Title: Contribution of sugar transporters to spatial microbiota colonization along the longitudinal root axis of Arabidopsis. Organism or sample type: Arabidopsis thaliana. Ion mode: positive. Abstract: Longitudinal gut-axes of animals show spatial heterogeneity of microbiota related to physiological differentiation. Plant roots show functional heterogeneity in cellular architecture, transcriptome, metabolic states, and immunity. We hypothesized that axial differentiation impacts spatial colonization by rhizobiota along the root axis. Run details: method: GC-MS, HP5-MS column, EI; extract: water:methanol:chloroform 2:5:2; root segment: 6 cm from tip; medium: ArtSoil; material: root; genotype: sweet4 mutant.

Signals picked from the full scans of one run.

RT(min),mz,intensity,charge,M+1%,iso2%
23.52,352.3,3.4e3,-,-,-
23.52,185.1,3.4e3,-,-,-
23.52,372.3,3.3e3,-,-,-
23.52,169.0,3.3e3,-,-,-
23.52,171.0,3.2e3,-,-,-
23.52,175.1,3.0e3,-,-,-
23.52,344.2,2.9e3,-,-,-
23.52,228.1,2.9e3,-,-,-
23.52,243.1,2.8e3,-,-,-
23.52,187.1,2.7e3,-,-,-
23.52,156.0,2.5e3,-,-,-
23.52,122.0,2.4e3,-,-,-
23.52,353.3,2.2e3,-,-,-
23.52,203.1,2.0e3,-,-,-
23.52,225.1,2.0e3,-,-,-
23.52,136.0,1.9e3,-,-,-
23.52,98.0,1.8e3,-,-,-
23.52,128.0,1.6e3,-,-,-
23.52,245.1,1.5e3,-,-,-
23.52,355.3,8.9e3,1,32,-
23.52,93.1,7.0e3,-,-,-
23.52,161.1,6.0e3,-,-,-
23.52,254.1,5.1e3,-,-,-
23.52,343.2,5.0e3,-,-,-
23.52,271.2,3.9e3,-,-,-
23.52,189.1,3.8e3,-,-,-
23.52,239.1,3.8e3,-,-,-
23.52,227.1,2.9e3,-,-,-
23.52,201.1,2.8e3,-,-,-
23.52,241.1,2.7e3,-,-,-
23.52,82.1,2.6e3,-,-,-
23.52,94.0,2.2e3,-,-,-
23.52,229.1,2.1e3,-,-,-
23.52,295.1,2.1e3,-,-,-
23.52,144.0,2.1e3,-,-,-
23.52,110.1,2.0e3,-,-,-
23.52,345.2,1.8e3,-,-,-
23.52,92.0,1.8e3,-,-,-
23.52,212.1,1.5e3,-,-,-
23.53,469.4,3.5e3,-,-,-
23.53,108.0,2.0e3,-,-,-
23.56,125.2,1.4e3,-,-,-
23.67,234.0,1.4e3,-,-,-
23.67,218.1,1.0e4,-,-,-
23.67,232.1,9.8e3,-,-,-
23.67,129.0,8.8e3,-,-,-
23.67,103.0,8.4e3,-,-,-
23.67,243.1,7.0e3,1,28,-
23.67,169.0,6.7e3,-,-,-
23.67,271.1,5.9e3,1,27,19
23.67,204.1,5.1e3,-,-,-
23.67,205.0,4.3e3,-,-,-
23.67,319.1,3.0e3,-,-,-
23.67,157.0,2.5e3,-,-,-
23.67,332.0,2.3e3,-,-,-
23.67,260.0,1.7e3,-,-,-
23.67,216.0,1.6e3,-,-,-
23.67,261.0,1.5e3,-,-,-
23.67,170.0,1.5e3,-,-,-
23.68,219.1,4.9e3,1,23,-
23.68,305.1,4.0e3,-,-,-
23.68,233.0,2.9e3,-,-,-
23.68,189.0,2.9e3,-,-,-
23.68,231.1,2.6e3,-,-,-
23.68,262.1,2.4e3,-,-,-
23.68,229.1,2.1e3,-,-,-
23.68,334.1,2.0e3,1,37,-
23.68,304.1,1.8e3,-,-,-
23.68,230.0,1.7e3,-,-,-
23.68,320.1,3.9e3,-,-,-
23.68,306.1,2.7e3,-,-,-
23.68,245.0,2.5e3,-,-,-
23.68,346.0,2.3e3,-,-,-
23.68,203.0,2.2e3,-,-,-
23.68,307.0,1.5e3,1,33,-
23.70,357.1,3.5e3,-,-,-
23.70,296.0,1.6e3,-,-,-
23.70,429.1,9.5e3,1,45,-
23.70,356.0,5.0e3,-,-,-
23.70,369.1,2.9e3,1,35,-
23.70,415.0,1.8e3,-,-,-
23.70,504.1,1.7e3,-,-,-
23.70,400.9,1.7e3,-,-,-
23.71,355.1,1.3e4,-,-,-
23.71,295.1,4.6e3,-,-,-
23.71,431.1,3.0e3,1,38,22
23.71,503.1,3.2e3,-,-,-
23.74,483.4,1.4e3,-,-,-
23.91,210.0,2.3e3,-,-,-
23.92,188.1,2.3e3,-,-,-
23.92,68.0,1.8e3,-,-,-
23.92,198.1,1.7e3,-,-,-
23.92,177.1,1.2e4,-,-,-
23.92,185.1,7.6e3,-,-,-
23.92,122.1,7.6e3,-,-,-
23.92,354.3,7.1e3,-,-,-
23.92,108.1,7.0e3,-,-,-
23.92,99.1,6.8e3,1,14,-
23.92,229.2,6.7e3,1,27,-
23.92,179.1,6.6e3,-,-,-
23.92,94.1,5.5e3,-,-,-
23.92,136.1,5.4e3,-,-,-
23.92,110.1,4.5e3,-,-,-
23.92,195.0,4.4e3,-,-,-
23.92,234.2,4.0e3,-,-,-
23.92,141.1,3.7e3,-,-,-
23.92,142.1,3.2e3,-,-,-
23.92,89.0,3.0e3,-,-,-
23.92,176.1,2.9e3,-,-,-
23.92,72.1,2.6e3,-,-,-
23.92,104.0,2.5e3,-,-,-
23.92,61.0,2.3e3,-,-,-
23.92,194.0,1.9e3,-,-,-
23.92,284.1,1.8e3,-,-,-
23.92,166.0,1.7e3,-,-,-
23.92,370.3,1.7e3,-,-,-
23.92,180.0,1.6e3,-,-,-
23.92,220.1,1.5e3,-,-,-
23.92,212.1,1.4e3,-,-,-
23.92,83.1,1.3e4,-,-,-
23.92,175.1,1.2e4,-,-,-
23.92,155.1,1.2e4,-,-,-
23.92,117.1,1.1e4,-,-,-
23.92,215.2,1.1e4,-,-,-
23.92,67.1,1.1e4,-,-,-
23.92,157.1,1.0e4,-,-,-
23.92,137.1,1.0e4,-,-,-
23.92,199.1,9.3e3,-,-,-
23.92,134.1,9.3e3,-,-,-
23.92,201.1,8.7e3,-,-,-
23.92,132.1,8.3e3,-,-,-
23.92,162.1,7.7e3,-,-,-
23.92,259.2,7.5e3,1,26,-
23.92,245.2,7.4e3,1,26,-
23.92,247.2,7.4e3,-,-,-
23.92,171.1,7.4e3,-,-,-
23.92,187.1,6.7e3,-,-,-
23.92,174.1,6.4e3,-,-,-
23.92,221.1,5.8e3,-,-,-
23.92,197.1,5.5e3,-,-,-
23.92,368.4,5.4e3,1,32,-
23.92,205.1,5.4e3,-,-,-
23.92,227.1,5.4e3,-,-,-
23.92,169.1,5.3e3,-,-,-
23.92,274.2,5.0e3,-,-,-
23.92,118.0,4.8e3,-,-,-
23.92,241.2,4.8e3,-,-,-
23.92,235.2,4.5e3,1,28,18
23.92,219.1,4.4e3,-,-,-
23.92,156.1,4.4e3,-,-,-
23.92,233.1,4.2e3,-,-,-
23.92,139.1,4.2e3,-,-,-
23.92,172.1,4.1e3,-,-,-
23.92,196.1,4.0e3,-,-,-
23.92,200.1,4.0e3,-,-,-
23.92,116.0,3.9e3,-,-,-
23.92,216.2,3.5e3,-,-,-
23.92,367.3,3.4e3,-,-,-
23.92,101.0,3.3e3,-,-,-
23.92,178.1,3.1e3,-,-,-
23.92,80.1,3.0e3,-,-,-
23.92,84.1,2.8e3,-,-,-
23.92,186.0,2.8e3,-,-,-
23.92,289.2,2.7e3,-,-,-
23.92,211.1,2.6e3,-,-,-
23.92,202.1,2.6e3,-,-,-
23.92,239.1,2.6e3,-,-,-
23.92,168.0,2.4e3,-,-,-
23.92,315.1,2.3e3,-,-,-
23.92,339.3,2.3e3,-,-,-
23.92,251.0,2.0e3,-,-,-
23.92,242.1,2.0e3,-,-,-
23.92,485.4,2.0e3,-,-,-
23.92,344.0,1.5e3,-,-,-
23.92,291.1,1.5e3,-,-,-
23.93,189.1,1.1e4,1,21,-
23.93,355.3,1.0e4,-,-,-
23.93,329.3,9.2e3,1,29,-
23.93,303.3,8.6e3,1,27,20
23.93,151.1,7.9e3,1,17,-
23.93,106.1,7.7e3,-,-,-
23.93,261.2,7.0e3,1,28,17
23.93,125.1,7.0e3,-,-,-
23.93,144.1,6.9e3,-,-,-
23.93,214.1,6.8e3,-,-,-
23.93,158.1,6.7e3,-,-,-
23.93,115.0,5.8e3,-,-,-
23.93,273.2,5.4e3,-,-,-
23.93,287.2,5.4e3,-,-,-
23.93,228.2,5.2e3,-,-,-
23.93,302.3,5.2e3,-,-,-
23.93,231.1,5.0e3,-,-,-
23.93,288.2,4.7e3,-,-,-
23.93,395.4,4.2e3,-,-,-
23.93,181.1,4.1e3,-,-,-
23.93,92.0,4.0e3,-,-,-
23.93,183.1,3.8e3,-,-,-
23.93,128.1,3.4e3,-,-,-
23.93,301.2,3.1e3,-,-,-
23.93,182.1,2.9e3,-,-,-
